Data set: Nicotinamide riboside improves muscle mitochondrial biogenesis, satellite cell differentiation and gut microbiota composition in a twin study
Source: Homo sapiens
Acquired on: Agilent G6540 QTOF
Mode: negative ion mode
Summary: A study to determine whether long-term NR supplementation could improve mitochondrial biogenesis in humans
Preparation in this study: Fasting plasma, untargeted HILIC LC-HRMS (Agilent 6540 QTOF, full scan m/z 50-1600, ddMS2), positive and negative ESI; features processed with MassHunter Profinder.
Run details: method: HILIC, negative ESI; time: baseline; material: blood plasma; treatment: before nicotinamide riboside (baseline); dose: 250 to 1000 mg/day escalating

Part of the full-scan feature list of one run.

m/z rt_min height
661.009 0.10 9.5e2
885.004 0.10 8.1e2
502.993 0.11 1.1e3
316.988 0.11 1.0e3
250.994 0.11 9.4e2
765.007 0.11 8.6e2
682.995 0.12 1.0e3
334.998 0.12 9.5e2
434.994 0.13 1.2e3
660.997 0.13 8.1e2
386.985 0.13 8.1e2
488.989 0.14 1.2e3
378.995 0.14 9.6e2
495.001 0.15 1.1e3
428.991 0.15 9.6e2
305.002 0.15 8.7e2
370.993 0.15 8.7e2
328.992 0.16 8.1e2
336.993 0.17 1.1e3
731.001 0.17 1.1e3
446.999 0.17 9.8e2
286.989 0.17 9.1e2
606.999 0.18 1.0e3
550.991 0.18 9.7e2
947.007 0.18 7.9e2
284.994 0.18 7.7e2
434.998 0.19 1.2e3
394.996 0.19 1.0e3
450.997 0.19 1.0e3
831.007 0.19 8.3e2
803.002 0.19 8.1e2
659.009 0.19 8.0e2
352.998 0.19 7.7e2
580.998 0.21 1.1e3
386.993 0.21 8.5e2
206.990 0.21 8.5e2
734.988 0.22 7.6e2
676.996 0.23 1.1e3
571.005 0.23 9.9e2
836.997 0.23 8.2e2
330.993 0.23 7.9e2
563.000 0.24 1.1e3
823.012 0.24 1.0e3
496.997 0.24 1.0e3
601.000 0.24 9.4e2
732.997 0.24 9.0e2
607.006 0.24 8.4e2
747.006 0.24 8.1e2
290.991 0.24 8.1e2
334.992 0.25 1.1e3
388.994 0.25 1.1e3
609.005 0.25 9.8e2
498.993 0.25 9.4e2
223.001 0.25 7.9e2
288.994 0.26 8.8e2
404.997 0.26 8.7e2
344.990 0.27 1.0e3
364.988 0.27 9.1e2
721.002 0.27 9.1e2
808.995 0.27 8.2e2
781.008 0.27 7.9e2
691.008 0.28 9.1e2
818.996 0.28 8.7e2
302.988 0.28 8.4e2
653.005 0.28 8.3e2
841.014 0.28 8.0e2
592.995 0.29 9.2e2
302.992 0.29 8.7e2
286.996 0.30 1.1e3
754.996 0.30 9.0e2
608.996 0.30 8.0e2
499.000 0.31 1.0e3
897.001 0.31 8.2e2
724.995 0.31 7.8e2
773.008 0.31 7.8e2
372.996 0.32 1.2e3
799.004 0.32 8.8e2
428.997 0.33 1.1e3
247.000 0.33 9.1e2
540.990 0.33 8.4e2
342.991 0.33 8.0e2
891.002 0.33 7.6e2
763.001 0.34 8.2e2
682.995 0.34 7.7e2
919.005 0.34 7.6e2
536.995 0.35 1.2e3
728.999 0.35 8.5e2
250.993 0.35 8.4e2
815.001 0.35 8.4e2
256.986 0.36 1.1e3
274.992 0.36 1.1e3
382.998 0.36 1.0e3
348.997 0.36 9.8e2
644.994 0.36 8.4e2
324.991 0.36 8.2e2
652.993 0.38 1.0e3
686.997 0.38 9.8e2
712.994 0.38 9.2e2
418.999 0.38 8.7e2
778.998 0.38 8.1e2
